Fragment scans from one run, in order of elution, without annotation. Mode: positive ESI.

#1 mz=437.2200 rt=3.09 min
strong (>30%): 355.239 396.272
medium (5-30%): 105.033 170.002 230.865 292.858 294.856 304.896 309.237 316.796 332.810 334.407 335.225 336.830 338.930 346.396 349.060 353.860 361.898 373.252 397.268 423.146

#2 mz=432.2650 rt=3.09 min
strong (>30%): 89.057 133.088 351.215 353.213 353.232 393.295 415.254 417.250
medium (5-30%): 177.110 227.088 286.869 303.188 305.210 305.753 307.216 330.848 331.156 348.891 371.234 381.898 394.302 416.258

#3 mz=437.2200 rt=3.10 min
strong (>30%): 355.239 396.269 397.266
medium (5-30%): 141.972 197.074 242.089 262.938 275.117 282.796 288.815 311.328 338.928 342.871 343.211 353.241 354.229 354.854 358.039 369.369 373.244 377.190 395.043

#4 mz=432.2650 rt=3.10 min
strong (>30%): 351.207 351.224 353.222 393.296
medium (5-30%): 89.064 133.087 133.097 163.047 189.026 195.875 287.016 325.193 344.986 348.991 349.201 349.312 350.882 353.251 357.213 393.868 395.073 417.297

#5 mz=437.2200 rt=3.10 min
strong (>30%): 355.244 396.267
medium (5-30%): 234.902 263.963 279.254 287.352 292.923 301.353 303.171 334.024 335.219 338.918 342.132 352.027 353.231 355.353 356.249 373.257 379.174 380.880 397.273 422.137

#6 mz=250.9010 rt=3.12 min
strong (>30%): 106.053 119.087 137.953 151.897 171.017 178.970 192.983 201.044 210.983 210.996 237.027 237.161
medium (5-30%): 137.966 160.973 165.907 185.015 206.997 209.077 212.922 217.969 229.063 235.064

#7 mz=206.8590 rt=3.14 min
strong (>30%): 53.000 84.961 111.983 138.965 151.149 153.895 166.961 167.929 169.015
medium (5-30%): 111.082 115.119 148.912 148.955 149.055 155.083 156.976 158.804 159.179 170.038 183.137 185.793 195.080

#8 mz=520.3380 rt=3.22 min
strong (>30%): 89.061 133.085 177.112 360.962 503.305
medium (5-30%): 87.045 106.049 116.850 195.050 221.119 221.138 221.239 290.166 320.276 327.813 389.264 389.760 400.117 417.248 459.290 478.229 504.313

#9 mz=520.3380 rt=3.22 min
strong (>30%): 89.062 133.083 134.089 177.111 503.304
medium (5-30%): 280.994 291.907 333.777 345.877 358.302 366.814 371.232 387.076 391.796 396.294 399.313 437.313 439.063 439.329 440.176 461.820 504.319

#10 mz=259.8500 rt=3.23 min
strong (>30%): 133.002 204.951 222.959
medium (5-30%): 117.102 134.998 135.107 137.966 160.958 178.925 180.918 187.061 189.095 200.908 205.073 205.096 219.915 220.055 232.028
weak (<5%): 106.988 136.928 186.910 242.094

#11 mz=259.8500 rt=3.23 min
strong (>30%): 133.000 204.950 222.963
medium (5-30%): 104.965 134.999 137.961 154.946 160.957 160.968 161.014 171.041 178.877 178.972 200.957 204.963 216.022 219.074 220.975 221.026 241.016 242.138 258.275

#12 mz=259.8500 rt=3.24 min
strong (>30%): 133.000 160.961 204.949
medium (5-30%): 60.003 85.943 131.933 132.989 134.003 134.993 137.968 171.060 175.032 178.926 178.970 179.120 194.957 217.967 218.902 220.962 221.010 222.956 238.885

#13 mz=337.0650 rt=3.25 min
strong (>30%): 117.105 176.097 187.076 193.955 197.097 214.858 217.861 219.880 228.987 235.874 237.861 249.920 258.830 258.862 268.902 270.973 281.029 287.045 292.929 299.157 300.191 322.041

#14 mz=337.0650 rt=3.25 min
strong (>30%): 121.101 135.041 175.953 187.008 191.029 217.860 219.866 220.898 226.872 228.120 229.826 233.892 237.914 254.848 254.869 255.921 258.895 263.232 276.922 300.045 305.877 321.178

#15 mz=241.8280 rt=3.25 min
strong (>30%): 142.905 144.927 158.899 183.933
medium (5-30%): 67.056 115.994 131.087 143.910 144.900 145.095 154.968 159.002 168.069 169.032 194.960 200.029 201.073 201.103 202.024 202.953 204.942 225.066

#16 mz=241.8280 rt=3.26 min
strong (>30%): 139.030 142.905 183.930
medium (5-30%): 123.085 144.936 147.042 157.980 158.901 159.032 163.055 165.049 167.066 170.004 181.913 182.087 182.994 185.936 191.070 199.920 201.061 223.107 223.977

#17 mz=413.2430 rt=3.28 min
strong (>30%): 194.054 250.983 251.957 301.140 310.938 319.302 338.932 341.966 353.219 353.240 355.228 355.244 373.260 379.192 394.061
medium (5-30%): 224.062 237.909 249.096 286.966 305.353 326.963 346.843

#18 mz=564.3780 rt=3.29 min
strong (>30%): 89.060 133.082 265.165 393.434 446.841 547.332 548.334
medium (5-30%): 87.043 177.109 193.094 218.950 330.842 359.935 405.835 438.782 439.064 442.260 473.672 479.048 481.452 485.133 505.914

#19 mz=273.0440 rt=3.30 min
strong (>30%): 171.119 171.910 181.935 188.900 190.944 193.907 194.959 224.922 225.866 234.004 234.913 235.001 235.173
medium (5-30%): 143.930 144.918 147.115 191.997 193.016 193.034 212.918 219.055 235.057

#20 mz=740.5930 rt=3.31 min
strong (>30%): 599.503
medium (5-30%): 137.141 143.995 152.978 155.801 227.828 244.009 284.906 347.789 447.050 499.452 513.240 573.452 589.804 599.457 599.547 600.497 600.533 601.511 617.284 641.347 689.242

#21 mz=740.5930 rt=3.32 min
strong (>30%): 599.501 600.508
medium (5-30%): 149.130 306.268 335.199 466.426 494.201 507.916 530.908 587.826 601.529 603.911 633.883 636.461 644.927
weak (<5%): 329.291 495.778 571.202 579.959 602.542 643.651 699.506

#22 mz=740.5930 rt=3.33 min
strong (>30%): 599.505 600.507
medium (5-30%): 151.154 475.795 495.230 533.348 544.459 565.406 580.517 601.515 662.816
weak (<5%): 440.866 485.313 520.803 530.896 542.371 548.716 554.765 583.738 593.602 605.255 625.448

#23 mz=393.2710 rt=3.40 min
strong (>30%): 102.080 130.992 132.960 134.830 135.957 170.200 215.050 228.021 235.974 290.759 309.166 318.037 334.942 335.916 338.929 349.056 356.238 358.909 376.959
medium (5-30%): 274.112

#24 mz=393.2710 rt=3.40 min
strong (>30%): 81.071 162.875 242.055 270.911 280.953 297.937 300.856 301.163 303.189 304.949 305.073 311.943 312.693 313.187 313.219 326.035 336.945 349.052 351.070 354.220 354.273 356.228

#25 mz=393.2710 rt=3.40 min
strong (>30%): 171.003 187.147 193.015 232.961 233.965 263.111 267.893 276.877 303.182 304.864 313.192 335.883 338.934 347.172 349.058 350.072 355.212 355.260
medium (5-30%): 292.923 297.891 310.900 323.173

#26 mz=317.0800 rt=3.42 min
strong (>30%): 161.918 189.907 206.918 233.900 233.912 236.843 279.087
medium (5-30%): 113.016 131.027 159.930 188.909 197.018 208.915 218.923 234.059 234.909 235.062 236.912 251.917 258.878 275.986 279.015

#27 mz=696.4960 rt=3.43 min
strong (>30%): 133.087 486.952 576.695 679.412
medium (5-30%): 89.057 134.092 338.104 445.261 448.800 467.345 469.248 469.883 472.111 483.312 483.769 490.499 503.866 507.344 546.923 589.680 637.174 667.548

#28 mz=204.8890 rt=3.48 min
strong (>30%): 166.958
medium (5-30%): 84.962 105.034 120.949 121.975 123.967 137.078 148.910 148.960 149.058 160.075 163.003 163.031 164.976 167.027 167.930 180.194 184.972 185.814 187.114 188.035 189.993

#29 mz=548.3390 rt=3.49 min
strong (>30%): 89.058 117.092 125.978 135.043 148.182 177.113 179.058 241.879 274.759 297.772 306.765 335.168 367.431 395.395 398.318 415.952 441.001 455.698 493.516 497.200 531.216 531.297

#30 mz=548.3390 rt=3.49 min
strong (>30%): 89.062 133.089 274.955
medium (5-30%): 177.112 325.924 340.021 356.436 371.980 372.223 377.773 378.783 398.294 400.734 401.495 421.791 467.220 491.100 511.898 515.871 531.287 531.310 548.333

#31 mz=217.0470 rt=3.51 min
strong (>30%): 96.963 133.928 137.988
medium (5-30%): 92.897 92.902 93.073 94.962 109.949 115.033 115.053 138.971 141.008 159.018 159.998 160.124 160.914 176.120 177.040 178.012 179.015 201.052 211.224

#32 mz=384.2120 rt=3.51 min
strong (>30%): 280.849 349.054 367.070
medium (5-30%): 216.907 236.804 261.835 261.969 274.868 278.065 284.893 293.066 304.285 304.840 307.963 323.216 326.963 327.209 342.190 342.242 343.017 344.137 368.078

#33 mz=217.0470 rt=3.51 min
strong (>30%): 92.900 96.960 133.927 137.987 178.011 201.041
medium (5-30%): 77.042 87.017 118.005 133.071 133.949 134.926 135.924 141.010 155.065 159.015 159.025 160.006 160.120 176.041 177.028 178.052

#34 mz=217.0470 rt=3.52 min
strong (>30%): 96.960 133.925
medium (5-30%): 94.902 131.067 135.927 135.944 137.984 141.005 160.078 161.031 165.084 174.962 174.988 175.066 177.015 178.003 178.014 178.024 178.956 180.050 201.048 204.071

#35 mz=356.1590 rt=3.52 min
strong (>30%): 160.988 271.021 283.175 289.034 291.037 340.240
medium (5-30%): 89.062 133.088 158.995 162.997 172.865 190.984 202.980 215.089 246.172 256.860 259.071 284.030 290.041 296.225 319.037 319.057

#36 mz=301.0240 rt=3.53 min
strong (>30%): 259.077
medium (5-30%): 171.059 172.860 197.040 215.047 215.087 217.858 241.065 262.068
weak (<5%): 128.871 155.864 169.082 171.856 171.882 173.872 195.917 216.900 220.964 231.953 241.931 254.931 285.139

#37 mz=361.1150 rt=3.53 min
strong (>30%): 241.024 260.086 291.039 293.032 347.045
medium (5-30%): 141.947 160.974 162.970 162.990 237.845 243.888 252.961 262.836 276.875 281.948 291.011 295.020 302.994 303.030 303.063 320.022 322.881

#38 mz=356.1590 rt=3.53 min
strong (>30%): 254.873 289.038 291.038
medium (5-30%): 73.027 133.086 160.970 160.990 190.983 195.112 197.041 223.031 255.872 268.955 269.044 270.862 271.025 272.929 283.174 285.163 319.023 338.960 340.240

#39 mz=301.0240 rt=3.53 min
strong (>30%): 259.075
medium (5-30%): 155.028 171.022 171.058 172.865 174.864 186.040 215.057 215.086 241.068
weak (<5%): 91.056 169.044 171.069 173.872 178.974 197.033 217.858 218.009 222.964 229.059 231.079 240.048

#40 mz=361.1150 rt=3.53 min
strong (>30%): 291.037 293.033
medium (5-30%): 184.977 187.150 189.869 247.004 250.966 255.872 259.068 266.903 276.882 281.130 288.034 289.031 291.053 295.022 301.315 319.036 320.933 321.021 322.884 345.165

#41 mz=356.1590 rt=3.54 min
strong (>30%): 160.993 240.031 256.871 271.020 283.175 289.033
medium (5-30%): 89.060 133.084 155.021 190.984 226.939 229.972 237.947 240.049 254.869 284.913 288.047 299.924 323.220 340.229 341.013 341.252

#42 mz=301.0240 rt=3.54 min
strong (>30%): 259.075
medium (5-30%): 171.050 171.063 172.864 172.939 173.867 189.866 204.949 215.086 217.862 218.943 221.107 223.956 233.104 241.062 256.925 259.120 263.860 270.201 273.126 284.032 286.133

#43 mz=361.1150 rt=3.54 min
strong (>30%): 162.982 246.999 255.873 260.940 282.139 291.038 293.022 294.039 320.110 325.231 347.042 347.058
medium (5-30%): 81.031 219.988 233.905 236.871 262.952 279.116 294.001 305.825 324.249 349.791

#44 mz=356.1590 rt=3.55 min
strong (>30%): 188.986 249.875 251.893 253.827 254.876 255.874 258.877 289.034 291.037 299.211
medium (5-30%): 160.988 222.129 233.880 253.886 258.944 262.881 266.058 267.904 283.180 284.051 310.927 341.247

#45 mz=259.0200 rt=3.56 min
strong (>30%): 133.001
medium (5-30%): 134.988 153.048 160.908 169.050 171.061 176.931 178.923 197.034 215.080 217.991 241.064
weak (<5%): 104.970 151.034 160.884 177.933 179.006 187.056 199.009 215.060 218.132 219.941

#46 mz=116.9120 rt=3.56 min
strong (>30%): 59.071 92.038 102.014

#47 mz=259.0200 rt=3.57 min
strong (>30%): 133.003
medium (5-30%): 88.980 104.974 134.993 136.924 145.044 153.051 160.068 160.912 166.922 171.057 173.042 176.932 178.921 186.929 199.017 199.923 212.032 215.081 220.969 221.036 221.082

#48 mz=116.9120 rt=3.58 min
strong (>30%): 90.034 103.156

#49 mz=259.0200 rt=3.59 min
strong (>30%): 133.001
medium (5-30%): 96.936 131.934 134.995 136.931 147.016 148.935 148.975 153.052 156.951 160.911 171.022 171.070 176.961 178.924 183.091 199.020 218.992 219.055 219.066 241.062 243.198

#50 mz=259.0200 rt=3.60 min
strong (>30%): 133.002
medium (5-30%): 134.003 137.960 171.060 174.971 176.924 178.923 188.910 200.902 215.084 216.092 217.060 219.059 241.059 242.959 243.109
weak (<5%): 156.915 169.044 187.050 217.955 219.933 241.073

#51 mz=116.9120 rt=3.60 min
strong (>30%): 77.043

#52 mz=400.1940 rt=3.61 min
strong (>30%): 89.061 133.086 327.204
medium (5-30%): 73.029 87.042 89.053 135.112 177.112 205.109 260.882 266.701 274.230 284.250 293.936 311.877 317.973 320.891 344.942 347.743 355.196 366.916 385.894

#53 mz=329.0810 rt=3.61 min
strong (>30%): 195.931 246.864 313.161
medium (5-30%): 172.861 189.870 197.925 200.885 202.874 225.875 227.875 228.883 230.883 247.892 248.853 253.171 255.891 270.020 270.966 288.020 291.035 292.928 313.127

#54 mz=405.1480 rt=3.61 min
strong (>30%): 290.953 325.197 327.211 365.879 368.237
medium (5-30%): 169.134 226.021 237.017 255.112 255.236 263.860 267.913 269.217 320.864 322.877 322.893 325.224 328.870 337.896 367.063 367.209 387.275

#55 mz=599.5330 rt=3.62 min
strong (>30%): 95.090 175.151 378.872 392.251 411.261 422.059 428.812 428.898 434.944 462.441 466.838 496.924 502.984 517.062 543.317 561.270 567.167 571.357 582.653 595.028
medium (5-30%): 82.068 137.130

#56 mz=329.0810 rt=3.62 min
strong (>30%): 123.114 157.897 172.864 190.866 195.930 195.992 197.924 200.902 202.881 217.859 241.112 244.014 246.861 254.916 287.021 287.087 289.035 292.922 313.155
medium (5-30%): 146.983 249.066 271.020

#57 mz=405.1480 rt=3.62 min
strong (>30%): 327.203 348.894 368.237
medium (5-30%): 246.060 252.895 271.144 271.920 276.869 277.950 304.878 314.367 316.942 320.906 320.963 325.187 328.932 346.196 349.193 363.099 367.212 368.269 386.290

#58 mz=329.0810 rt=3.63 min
strong (>30%): 172.862 173.856 195.933 197.925 201.884 202.871 214.875 237.893 238.020 246.864 248.896 254.872 270.884 271.028 290.906 298.836
medium (5-30%): 207.873 212.014 220.930 241.035 247.943 288.008

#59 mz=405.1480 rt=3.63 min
strong (>30%): 327.212 368.236
medium (5-30%): 228.135 250.806 262.828 266.010 280.828 281.349 284.175 292.887 297.207 300.866 303.194 303.846 320.892 322.888 324.817 325.189 327.200 345.212 365.185 367.086

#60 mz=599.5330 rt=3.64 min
strong (>30%): 383.236 442.820 461.216 523.742 561.090
medium (5-30%): 123.120 135.114 313.886 394.833 421.372 422.748 446.862 450.798 455.414 472.762 482.754 492.791 493.154 500.097 548.269 554.231 561.370

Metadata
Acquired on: Xevo TQ MS
Sample: run type: blank
Title: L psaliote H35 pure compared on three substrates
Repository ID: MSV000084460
